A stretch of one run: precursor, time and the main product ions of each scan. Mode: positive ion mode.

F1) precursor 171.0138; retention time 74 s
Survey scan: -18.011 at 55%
72.045 65, 74.061 37, 76.879 39, 78.915 32, 89.072 100, 125.965 37, 126.091 37, 169.102 37, 171.014 48

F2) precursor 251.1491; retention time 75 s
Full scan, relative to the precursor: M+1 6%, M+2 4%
133.065 5, 135.081 3, 149.045 13, 167.055 100, 169.035 4, 209.102 21, 228.021 2, 230.003 2

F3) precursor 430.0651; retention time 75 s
72.064 86, 91.058 95, 329.858 100, 421.878 95

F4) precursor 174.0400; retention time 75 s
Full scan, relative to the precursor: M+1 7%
88.103 50, 116.965 56, 158.067 57, 169.035 100

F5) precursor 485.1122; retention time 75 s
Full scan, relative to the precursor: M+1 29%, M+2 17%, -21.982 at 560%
66.894 47, 73.003 72, 77.055 55, 399.472 63, 485.113 100

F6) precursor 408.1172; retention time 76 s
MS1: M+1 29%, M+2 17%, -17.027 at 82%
73.048 23, 91.058 100, 123.142 9, 144.918 11, 182.184 11, 342.996 30, 344.977 33, 359.029 64

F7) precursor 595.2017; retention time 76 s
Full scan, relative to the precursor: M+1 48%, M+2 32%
59.061 100, 60.090 39, 74.103 46, 78.099 55, 86.080 48, 127.837 48, 161.190 45, 237.859 52, 273.702 48, 451.307 45, 519.676 52

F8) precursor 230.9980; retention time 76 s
56.734 84, 59.353 79, 70.127 88, 154.712 100, 164.305 91

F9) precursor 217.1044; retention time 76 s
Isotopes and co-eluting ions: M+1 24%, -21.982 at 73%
53.440 10, 58.222 10, 60.793 9, 62.322 11, 75.582 13, 86.482 11, 87.651 12, 97.953 13, 152.832 11, 214.521 12, 217.104 100

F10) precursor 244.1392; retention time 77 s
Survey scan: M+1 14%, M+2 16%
65.992 2, 82.999 2, 101.009 8, 119.019 100, 124.025 4, 135.824 2, 137.030 69, 142.035 62, 143.055 2, 160.045 40, 161.041 4, 161.066 82, 179.076 80, 184.082 9, 202.092 2

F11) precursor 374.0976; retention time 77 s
50.038 11, 52.973 13, 69.100 14, 73.047 19, 91.058 100, 92.057 23, 93.055 39, 163.042 16, 209.103 17, 286.010 31, 287.009 19, 288.008 58, 358.068 44, 365.099 17

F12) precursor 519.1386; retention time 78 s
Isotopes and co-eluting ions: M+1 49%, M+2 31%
59.037 34, 72.988 43, 121.833 39, 153.884 42, 167.928 40, 205.094 39, 261.147 51, 299.062 100, 374.404 42

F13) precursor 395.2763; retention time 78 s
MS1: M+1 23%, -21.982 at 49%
59.025 12, 75.055 14, 76.019 12, 77.943 13, 80.108 13, 84.037 12, 140.854 13, 219.240 13, 285.157 15, 395.277 100

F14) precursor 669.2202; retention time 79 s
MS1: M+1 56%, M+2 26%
57.928 66, 59.061 100, 205.038 79, 249.952 73, 271.846 86, 356.827 72, 455.703 68

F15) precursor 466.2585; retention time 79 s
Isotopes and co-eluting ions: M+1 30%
55.895 33, 191.106 100, 358.303 50, 460.709 40

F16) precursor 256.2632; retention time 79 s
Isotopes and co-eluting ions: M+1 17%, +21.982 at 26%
55.554 46, 56.374 49, 56.701 49, 64.794 44, 70.633 46, 89.647 48, 101.053 57, 111.502 54, 199.739 49, 256.263 100

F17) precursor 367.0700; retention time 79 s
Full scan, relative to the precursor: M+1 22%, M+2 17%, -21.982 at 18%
68.032 76, 93.873 86, 197.109 100, 280.143 86, 322.375 79, 358.884 92

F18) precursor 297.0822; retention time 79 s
67.979 1, 73.048 8, 91.058 22, 225.024 2, 225.043 12, 251.005 3, 265.020 5, 266.999 17, 281.051 28, 283.030 100

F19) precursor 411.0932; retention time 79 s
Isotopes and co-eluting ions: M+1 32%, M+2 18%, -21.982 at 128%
85.994 2, 104.993 3, 157.203 3, 252.226 2, 267.792 2, 335.690 3, 406.944 2, 411.094 100

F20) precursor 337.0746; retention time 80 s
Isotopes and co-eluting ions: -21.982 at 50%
71.070 25, 84.940 24, 131.145 22, 258.808 25, 337.075 100

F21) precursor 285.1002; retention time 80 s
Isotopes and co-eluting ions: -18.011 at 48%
128.876 5, 184.941 5, 225.042 92, 225.062 58, 226.044 10, 227.021 19, 227.040 100, 229.020 10, 261.029 7, 281.327 5

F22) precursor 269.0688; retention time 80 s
51.006 10, 75.037 9, 103.997 10, 104.993 100, 119.957 9, 167.056 30, 227.021 20, 243.209 11, 249.960 12

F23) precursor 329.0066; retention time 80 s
104.993 100, 113.960 11, 161.110 11, 227.021 29

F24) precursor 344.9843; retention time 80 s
54.018 10, 104.993 63, 137.943 12, 188.770 13, 261.030 100, 262.980 13

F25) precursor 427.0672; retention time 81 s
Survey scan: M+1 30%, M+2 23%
59.750 92, 75.156 98, 77.169 87, 121.884 90, 218.136 100, 278.559 100

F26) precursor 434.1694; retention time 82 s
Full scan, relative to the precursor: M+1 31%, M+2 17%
55.788 78, 60.346 72, 62.435 82, 154.782 86, 169.412 97, 233.404 91, 296.549 100

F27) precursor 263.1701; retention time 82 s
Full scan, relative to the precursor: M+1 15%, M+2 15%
104.993 20, 116.987 5, 119.019 100, 137.030 63, 145.847 5, 161.041 10, 161.066 89, 179.076 82, 216.006 6

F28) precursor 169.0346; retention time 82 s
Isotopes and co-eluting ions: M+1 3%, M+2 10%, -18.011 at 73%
86.097 48, 169.035 100

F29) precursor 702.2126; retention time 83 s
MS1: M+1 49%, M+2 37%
57.909 65, 59.917 73, 76.875 72, 91.058 77, 97.968 93, 277.176 85, 311.050 77, 355.070 100, 563.724 98, 642.724 81

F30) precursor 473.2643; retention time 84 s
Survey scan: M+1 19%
53.173 34, 56.057 32, 59.061 100, 60.774 46, 97.451 39, 101.796 39, 156.334 41, 188.441 42

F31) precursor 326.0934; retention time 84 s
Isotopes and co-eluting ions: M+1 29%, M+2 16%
117.016 15, 164.989 14, 198.920 15, 221.847 13, 261.031 100

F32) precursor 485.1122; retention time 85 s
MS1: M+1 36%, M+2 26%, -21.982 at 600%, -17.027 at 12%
61.203 44, 61.805 46, 69.982 54, 74.795 49, 92.161 100, 113.559 60, 145.415 52, 236.683 64, 485.111 58

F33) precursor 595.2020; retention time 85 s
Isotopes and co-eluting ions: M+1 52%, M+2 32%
59.061 100, 59.945 28, 60.935 27, 105.021 31, 124.074 42, 347.864 44, 420.506 40, 499.087 45

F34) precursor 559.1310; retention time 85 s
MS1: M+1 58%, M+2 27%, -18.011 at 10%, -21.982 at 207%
62.988 70, 119.936 83, 123.972 100, 411.067 96

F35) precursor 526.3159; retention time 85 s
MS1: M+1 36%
94.951 100, 110.956 90, 113.029 69, 120.935 83, 135.080 93, 167.028 84, 240.768 79, 348.833 80

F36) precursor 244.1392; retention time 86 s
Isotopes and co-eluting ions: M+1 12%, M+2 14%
64.034 1, 101.009 9, 119.019 100, 137.030 80, 142.035 60, 143.056 4, 160.046 40, 161.039 4, 161.066 94, 179.040 3, 179.076 90, 184.082 7, 202.092 2, 227.006 2

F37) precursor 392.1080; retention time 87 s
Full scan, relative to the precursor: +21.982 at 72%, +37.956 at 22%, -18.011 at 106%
65.048 55, 78.929 59, 91.058 90, 149.023 100, 224.062 78, 226.041 67, 304.028 62, 338.941 60, 386.308 70

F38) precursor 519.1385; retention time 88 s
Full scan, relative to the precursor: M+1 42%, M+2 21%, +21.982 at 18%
50.281 38, 50.892 37, 57.517 45, 58.067 45, 62.399 39, 70.533 44, 72.185 57, 264.980 53, 267.577 54, 299.062 100

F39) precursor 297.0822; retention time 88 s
66.086 1, 73.048 11, 91.058 25, 225.043 16, 227.022 2, 265.020 6, 266.999 16, 281.051 28, 283.030 100, 285.008 2

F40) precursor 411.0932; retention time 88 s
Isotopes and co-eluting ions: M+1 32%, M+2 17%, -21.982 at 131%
54.981 1, 144.009 1, 154.131 2, 218.048 1, 326.303 1, 411.093 100

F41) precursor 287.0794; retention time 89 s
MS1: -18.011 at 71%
118.842 19, 227.022 100, 227.040 44, 229.001 52, 229.036 28, 247.014 30

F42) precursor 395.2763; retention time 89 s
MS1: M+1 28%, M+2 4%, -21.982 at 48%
54.956 14, 97.890 16, 103.990 17, 219.267 21, 298.844 22, 298.881 19, 386.084 20, 395.278 100

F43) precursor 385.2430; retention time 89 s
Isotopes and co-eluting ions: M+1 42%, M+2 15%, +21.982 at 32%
156.887 35, 175.045 100, 270.228 33, 290.172 33

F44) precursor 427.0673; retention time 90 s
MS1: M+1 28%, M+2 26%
214.008 100, 244.886 86, 268.834 81, 281.351 94, 325.985 83

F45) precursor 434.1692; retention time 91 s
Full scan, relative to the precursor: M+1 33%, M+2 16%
77.040 56, 80.950 45, 91.058 100, 129.092 61, 201.218 55

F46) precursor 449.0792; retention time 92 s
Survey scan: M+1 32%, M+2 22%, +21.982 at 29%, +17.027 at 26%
85.058 20, 91.058 100, 132.948 22, 164.211 18, 256.996 23, 344.976 32, 363.023 30, 388.846 18

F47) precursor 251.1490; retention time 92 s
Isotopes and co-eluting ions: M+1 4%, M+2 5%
135.081 1, 149.045 11, 167.055 100, 169.035 3, 209.102 22, 230.001 1

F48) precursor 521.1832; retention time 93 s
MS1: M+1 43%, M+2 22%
54.909 3, 59.061 100, 320.964 3, 408.684 4, 472.934 3

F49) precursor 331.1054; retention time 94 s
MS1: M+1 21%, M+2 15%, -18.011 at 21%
95.958 25, 112.145 26, 228.982 29, 229.003 100, 247.013 70, 298.822 25

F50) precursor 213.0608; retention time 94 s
68.098 12, 93.932 14, 171.014 63, 171.032 100, 171.048 14, 189.023 14

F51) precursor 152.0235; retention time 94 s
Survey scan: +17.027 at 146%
53.471 69, 59.222 67, 59.594 69, 60.120 76, 61.251 63, 65.310 64, 66.106 73, 72.852 74, 79.797 71, 86.432 73, 111.668 74, 152.023 100

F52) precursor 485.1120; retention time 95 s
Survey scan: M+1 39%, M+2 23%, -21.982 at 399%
73.048 1, 370.918 2, 440.686 2, 485.112 100

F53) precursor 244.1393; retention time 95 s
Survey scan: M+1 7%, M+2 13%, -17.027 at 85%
58.936 2, 79.873 2, 93.962 2, 101.009 8, 119.019 100, 124.024 2, 137.030 59, 142.035 68, 143.056 3, 160.046 30, 161.066 81, 179.040 3, 179.076 72, 184.082 4, 226.063 2, 228.042 8

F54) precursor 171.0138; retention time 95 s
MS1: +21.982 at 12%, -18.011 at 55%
72.045 46, 89.072 100, 110.073 42, 126.091 67, 171.015 69

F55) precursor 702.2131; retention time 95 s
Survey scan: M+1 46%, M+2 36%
67.913 51, 91.058 100, 222.759 62, 312.263 85, 495.974 71, 579.380 69

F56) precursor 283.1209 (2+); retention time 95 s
207.032 2, 223.064 52, 225.043 100, 227.022 12, 285.009 2, 285.032 1, 301.060 11

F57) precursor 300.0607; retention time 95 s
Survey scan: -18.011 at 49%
67.933 1, 71.877 1, 91.058 3, 118.079 1, 269.997 1, 282.053 4, 284.028 7, 285.029 2, 285.713 1, 286.029 12, 300.062 100

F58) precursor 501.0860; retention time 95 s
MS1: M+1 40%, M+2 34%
52.071 65, 129.920 74, 298.779 87, 348.271 100, 451.355 91

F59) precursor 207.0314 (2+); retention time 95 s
61.178 5, 78.598 4, 112.604 5, 138.032 5, 143.036 11, 161.047 8, 163.724 5, 167.055 34, 167.110 5, 225.043 100, 227.021 19

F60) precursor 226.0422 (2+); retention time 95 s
103.220 1, 116.349 1, 119.019 4, 120.020 4, 132.064 2, 137.029 2, 138.030 4, 139.389 2, 142.035 6, 143.036 9, 161.047 4, 162.068 2, 179.076 2, 180.078 4, 210.030 2, 226.043 63, 227.565 1, 228.041 100, 229.021 2, 230.000 2, 230.021 9, 248.010 3

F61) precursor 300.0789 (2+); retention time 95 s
91.058 4, 92.057 1, 226.044 1, 267.999 2, 269.997 2, 282.052 6, 284.027 10, 285.028 2, 286.029 15, 302.060 100

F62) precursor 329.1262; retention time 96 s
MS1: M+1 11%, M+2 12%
66.982 9, 104.993 27, 194.953 11, 227.022 100, 227.042 15, 229.001 24, 245.033 14, 247.012 13, 268.976 12

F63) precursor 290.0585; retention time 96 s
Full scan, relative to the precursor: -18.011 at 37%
80.279 85, 82.027 100, 89.485 93, 114.641 82, 198.925 90

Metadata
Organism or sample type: Homo sapiens
Acquired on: Thermo Scientific Q Exactive Orbitrap
This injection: clinical group: secondary progressive multiple sclerosis; material: cerebrospinal fluid; method: lipidomics positive mode; treatment: intracerebroventricular transplantation of allogeneic neural stem cells; time: run-in end (before transplantation); time group: REND
Project: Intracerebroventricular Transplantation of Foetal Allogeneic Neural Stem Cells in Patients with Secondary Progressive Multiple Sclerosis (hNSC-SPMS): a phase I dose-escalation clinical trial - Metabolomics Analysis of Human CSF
